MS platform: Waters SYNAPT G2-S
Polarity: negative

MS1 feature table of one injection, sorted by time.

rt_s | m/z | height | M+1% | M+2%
800 | 599.315 | 6.0e2 | - | -
801 | 192.928 | 3.0e3 | - | -
801 | 433.233 | 3.3e2 | - | -
802 | 276.880 | 2.3e3 | - | -
802 | 319.887 | 1.4e3 | - | -
802 | 467.815 | 6.0e2 | - | -
802 | 145.942 | 4.0e2 | - | -
803 | 955.444 | 8.2e2 | 39 | -
803 | 500.222 | 4.7e2 | - | -
804 | 450.845 | 4.2e2 | - | -
805 | 164.928 | 7.4e2 | - | -
806 | 116.928 | 1.1e3 | - | -
808 | 205.978 | 1.1e3 | - | -
808 | 160.842 | 7.1e2 | - | -
808 | 182.896 | 5.7e2 | - | -
808 | 172.867 | 5.1e2 | - | -
809 | 320.885 | 2.5e3 | - | -
809 | 326.827 | 8.5e2 | - | -
809 | 276.896 | 8.4e2 | - | -
809 | 262.858 | 8.4e2 | - | -
809 | 173.998 | 7.7e2 | - | -
809 | 298.825 | 5.0e2 | - | -
809 | 320.035 | 5.0e2 | - | -
809 | 328.828 | 4.8e2 | - | -
809 | 170.871 | 4.7e2 | - | -
809 | 166.000 | 4.4e2 | - | -
809 | 148.900 | 3.7e2 | - | -
809 | 144.944 | 3.2e2 | - | -
811 | 146.939 | 3.4e3 | - | -
811 | 200.995 | 1.0e3 | - | -
811 | 326.830 | 9.0e2 | - | -
811 | 321.043 | 8.5e2 | - | -
811 | 213.976 | 8.1e2 | - | -
811 | 215.992 | 7.6e2 | - | -
811 | 422.980 | 7.6e2 | - | -
811 | 310.857 | 7.4e2 | - | -
811 | 136.910 | 6.5e2 | - | -
811 | 168.889 | 6.0e2 | - | -
811 | 303.861 | 5.5e2 | - | -
811 | 184.877 | 5.2e2 | - | -
